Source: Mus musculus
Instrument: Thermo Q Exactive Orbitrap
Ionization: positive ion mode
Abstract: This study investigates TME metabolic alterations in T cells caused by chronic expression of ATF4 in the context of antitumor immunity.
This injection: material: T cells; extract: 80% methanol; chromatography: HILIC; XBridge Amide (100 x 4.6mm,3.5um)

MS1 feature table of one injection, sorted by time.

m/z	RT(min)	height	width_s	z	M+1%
170.096	24.54	2.3e4	57	-	-
138.111	24.54	2.3e4	103	-	-
228.195	24.57	1.9e5	12	-	-
165.138	24.57	7.8e4	67	-	-
144.048	24.57	7.8e4	52	-	-
179.154	24.57	6.1e4	43	-	-
196.133	24.57	5.6e4	403	-	-
266.151	24.57	4.5e4	12	-	-
286.248	24.57	4.4e4	13	-	-
356.279	24.57	2.8e4	14	-	-
133.032	24.57	2.7e4	59	-	-
273.253	24.57	2.7e4	16	-	-
164.107	24.57	2.7e4	140	-	-
237.196	24.57	2.4e4	28	-	-
135.055	24.57	2.1e4	231	-	-
394.352	24.59	4.4e4	19	-	-
380.336	24.59	4.0e4	18	-	-
350.326	24.59	3.9e4	18	-	-
482.404	24.59	3.4e4	27	-	-
272.258	24.59	2.8e4	23	-	-
452.394	24.59	2.5e4	19	-	-
166.122	24.59	2.3e4	117	-	-
160.087	24.59	2.2e4	59	-	-
172.075	24.59	2.0e4	51	-	-
150.112	24.63	1.6e5	263	-	-
106.068	24.63	1.0e5	134	-	-
488.358	24.63	8.8e4	19	-	-
400.305	24.63	8.2e4	20	1	30
230.248	24.63	8.0e4	18	-	-
156.081	24.63	7.9e4	47	-	-
193.133	24.63	7.3e4	128	-	-
532.384	24.63	5.4e4	21	-	-
290.268	24.63	3.9e4	18	-	-
182.081	24.63	3.9e4	52	-	-
424.363	24.63	3.0e4	23	-	-
209.201	24.63	2.4e4	14	-	-
288.253	24.63	2.2e4	23	-	-
208.169	24.63	2.0e4	21	-	-
137.107	24.65	2.3e5	105	-	-
444.331	24.65	9.5e4	21	1	35
144.081	24.65	7.6e4	57	-	-
159.092	24.65	5.1e4	65	-	-
181.170	24.65	4.1e4	18	-	-
152.107	24.65	4.1e4	74	-	-
201.138	24.65	3.6e4	51	-	-
175.123	24.65	3.6e4	81	-	-
438.378	24.65	3.3e4	19	-	-
258.279	24.65	3.2e4	16	-	-
108.081	24.65	3.1e4	50	-	-
364.341	24.65	3.0e4	29	-	-
336.310	24.65	2.8e4	28	-	-
154.159	24.65	2.5e4	100	-	-
146.980	24.65	2.2e4	64	-	-
468.389	24.65	2.2e4	32	-	-
176.107	24.65	2.0e4	133	-	-
195.185	24.68	4.8e4	19	-	-
512.415	24.68	2.0e4	14	-	-
274.274	24.71	1.8e5	19	1	20
167.154	24.71	4.0e4	38	-	-
153.138	24.74	1.5e5	107	-	-
163.086	24.74	5.9e4	78	-	-
218.211	24.77	1.5e5	25	-	-
83.058	24.77	1.2e5	11	-	-
246.242	24.77	1.1e5	23	-	-
105.070	24.77	7.3e4	290	-	-
146.096	24.77	5.0e4	55	-	-
169.076	24.77	3.4e4	142	-	-
168.138	24.77	2.4e4	111	-	-
197.165	24.77	2.3e4	149	-	-
110.079	24.77	2.3e4	54	-	-
103.123	24.80	2.3e5	35	-	-
83.051	24.80	3.9e4	23	-	-
680.477	24.80	2.5e4	14	-	-
203.118	24.80	2.3e4	253	-	-
146.137	24.80	2.2e4	26	-	-
183.091	24.83	3.9e4	170	-	-
227.154	24.83	2.4e4	42	-	-
188.201	24.86	2.4e5	61	-	-
84.057	24.86	1.9e5	12	-	-
152.143	24.86	1.2e5	75	-	-
83.068	24.86	6.7e4	12	-	-
161.079	24.86	5.9e4	196	-	-
163.123	24.86	4.7e4	58	-	-
83.050	24.86	4.4e4	19	-	-
147.091	24.86	4.1e4	55	-	-
135.092	24.86	3.3e4	76	-	-
141.139	24.86	3.3e4	28	-	-
185.107	24.86	2.1e4	37	-	-
100.112	24.89	4.2e5	30	-	-
173.128	24.89	2.0e5	29	-	-
73.076	24.89	2.0e4	23	-	-
219.214	24.92	2.6e4	19	-	-
421.316	24.95	3.0e5	7	-	-
376.258	24.95	9.6e4	6	-	-
407.301	24.95	9.2e4	7	-	-
130.123	24.95	8.3e4	69	-	-
144.138	24.95	5.3e4	37	-	-
140.126	24.95	5.0e4	45	-	-
238.099	24.95	4.0e4	51	-	-
138.128	24.95	2.9e4	62	-	-
121.076	24.95	2.9e4	46	-	-
125.084	24.95	2.2e4	26	-	-
83.080	24.95	2.1e4	14	-	-
194.165	24.95	2.0e4	52	-	-
71.024	24.98	4.4e4	19	-	-
207.113	24.98	3.9e4	47	-	-
156.138	25.00	8.6e4	53	-	-
133.076	25.00	5.8e4	50	-	-
82.053	25.01	1.6e5	13	-	-
61.029	25.01	1.5e5	38	-	-
110.071	25.01	4.6e4	50	-	-
224.185	25.01	3.2e4	79	-	-
133.099	25.01	2.7e4	28	-	-
119.060	25.01	2.5e4	218	-	-
126.111	25.01	2.3e4	45	-	-
103.058	25.01	2.2e4	24	-	-
109.076	25.02	2.8e5	163	-	-
183.193	25.02	3.4e4	54	-	-
110.060	25.03	2.3e5	187	1	8
87.092	25.03	7.1e4	15	-	-
102.055	25.04	4.8e5	29	-	-
124.076	25.05	8.0e4	85	-	-
91.095	25.05	5.6e4	50	-	-
130.159	25.05	4.4e4	53	-	-
106.052	25.05	2.4e4	16	-	-
132.121	25.05	2.1e4	3	-	-
100.112	25.06	4.9e5	8	1	7
182.137	25.06	2.1e5	60	-	-
83.052	25.06	7.7e4	11	-	-
155.154	25.06	6.3e4	48	-	-
140.070	25.06	4.6e4	59	-	-
123.092	25.07	1.3e5	74	-	-
189.204	25.07	3.6e4	38	-	-
214.253	25.07	2.4e4	47	-	-
114.128	25.08	9.8e4	49	-	-
144.982	25.09	4.9e4	41	-	-
104.992	25.12	2.9e4	7	-	-
83.069	25.13	8.8e4	8	-	-
421.316	25.16	2.8e5	2	1	22
552.607	25.16	1.8e5	22	1	39
376.258	25.16	1.2e5	4	-	-
449.348	25.16	1.0e5	5	-	-
161.107	25.16	9.6e4	74	-	-
83.069	25.16	8.7e4	10	-	-
407.301	25.16	8.2e4	6	-	-
432.237	25.16	8.2e4	5	-	-
768.535	25.16	6.1e4	4	-	-
395.291	25.16	3.8e4	3	-	-
149.107	25.16	2.4e4	84	-	-
118.123	25.17	3.3e5	37	1	6
152.118	25.17	1.4e5	68	-	-
95.063	25.17	3.1e4	17	-	-
83.040	25.19	3.2e4	7	-	-
141.113	25.19	2.6e4	74	-	-
240.180	25.21	7.1e4	26	-	-
74.099	25.21	2.9e4	14	-	-
173.107	25.21	2.8e4	4	-	-
194.165	25.21	2.3e4	28	-	-
203.158	25.21	2.3e4	81	-	-
142.123	25.22	4.8e4	84	-	-
74.094	25.22	3.0e4	7	-	-
133.099	25.22	3.0e4	10	-	-
132.121	25.22	2.8e4	5	-	-
376.258	25.23	1.7e5	7	-	-
581.641	25.23	6.4e4	29	-	-
132.097	25.24	5.4e4	13	-	-
245.128	25.24	2.5e4	21	-	-
421.317	25.28	1.8e5	3	-	-
132.121	25.28	2.6e4	11	-	-
135.079	25.28	2.1e4	25	-	-
272.233	25.28	2.0e4	9	-	-
95.056	25.29	2.9e4	31	-	-
83.052	25.31	9.0e4	3	-	-
146.137	25.31	2.6e4	15	-	-
146.980	25.31	2.1e4	5	-	-
83.069	25.32	8.0e4	4	-	-
83.080	25.32	3.2e4	5	-	-
83.140	25.32	2.8e4	4	-	-
82.980	25.33	2.7e4	6	-	-
124.091	25.33	2.2e4	5	-	-
82.053	25.34	3.3e5	15	-	-
106.052	25.34	4.9e4	21	-	-
132.112	25.35	2.2e4	5	-	-
69.045	25.36	4.9e5	12	-	-
145.133	25.37	3.5e5	11	-	-
124.082	25.37	2.4e4	23	-	-
146.071	25.37	2.2e4	65	-	-
187.107	25.37	2.1e4	30	-	-
132.097	25.38	6.3e4	14	-	-
208.180	25.38	5.6e4	24	-	-
291.993	25.38	3.4e4	32	-	-
124.082	25.38	3.3e4	9	-	-
176.092	25.38	2.3e4	8	-	-
206.128	25.38	2.0e4	17	-	-
244.155	25.39	2.4e4	20	-	-
164.143	25.39	2.3e4	13	-	-
113.090	25.39	2.2e4	11	-	-
207.149	25.39	2.1e4	4	-	-
83.063	25.40	2.9e5	10	-	-
83.069	25.40	7.6e4	4	-	-
